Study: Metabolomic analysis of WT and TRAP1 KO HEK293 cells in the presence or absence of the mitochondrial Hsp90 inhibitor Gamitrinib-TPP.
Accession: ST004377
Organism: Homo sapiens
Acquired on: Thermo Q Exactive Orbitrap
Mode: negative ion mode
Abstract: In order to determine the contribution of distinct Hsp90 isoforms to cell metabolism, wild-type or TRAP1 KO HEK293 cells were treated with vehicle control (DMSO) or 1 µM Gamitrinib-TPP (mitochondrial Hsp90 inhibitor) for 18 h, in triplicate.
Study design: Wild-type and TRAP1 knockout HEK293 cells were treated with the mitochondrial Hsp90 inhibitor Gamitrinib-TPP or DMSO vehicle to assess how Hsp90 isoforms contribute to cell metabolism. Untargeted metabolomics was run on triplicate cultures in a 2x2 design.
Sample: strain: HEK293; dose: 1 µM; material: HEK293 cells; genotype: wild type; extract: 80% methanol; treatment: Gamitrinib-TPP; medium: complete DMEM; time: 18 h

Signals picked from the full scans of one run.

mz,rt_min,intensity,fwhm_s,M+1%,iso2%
447.135,2.20,2.4e4,9,-,-
148.041,2.20,2.3e4,159,-,-
241.218,2.22,9.7e4,15,21,-
225.062,2.22,3.8e4,13,-,-
299.260,2.22,3.4e4,17,-,-
239.202,2.22,3.0e4,12,-,-
235.171,2.22,2.7e4,5,-,-
213.186,2.24,1.1e5,10,-,-
165.041,2.24,8.9e4,15,-,-
277.181,2.24,7.9e4,13,-,-
225.186,2.24,7.3e4,10,-,-
128.040,2.24,2.3e4,46,-,-
269.213,2.26,1.2e5,14,-,-
299.202,2.26,2.5e4,12,-,-
105.010,2.26,2.5e4,30,-,-
83.050,2.26,2.4e4,44,-,-
277.166,2.29,6.2e4,10,-,-
173.025,2.29,3.0e4,6,-,-
829.418,2.29,2.3e4,13,-,-
293.176,2.31,8.0e4,14,-,-
271.228,2.33,7.7e4,14,-,-
149.061,2.33,2.8e4,33,-,-
197.155,2.33,2.6e4,9,-,-
193.091,2.35,5.9e4,9,-,-
195.139,2.35,4.2e4,10,-,-
828.415,2.35,4.0e4,16,-,-
200.057,2.35,2.5e4,51,-,-
185.155,2.37,1.3e5,13,13,-
229.145,2.37,1.1e5,12,-,-
155.010,2.37,2.8e4,12,-,-
315.254,2.37,2.3e4,21,-,-
199.077,2.39,4.4e4,14,-,-
130.041,2.39,3.1e4,25,-,-
162.983,2.39,2.4e4,13,-,-
244.138,2.42,3.4e4,12,-,-
367.065,2.44,9.4e4,11,25,-
141.012,2.46,5.0e4,76,-,-
230.997,2.46,3.0e4,9,-,-
255.010,2.46,2.3e4,7,-,-
169.124,2.50,3.7e4,13,-,-
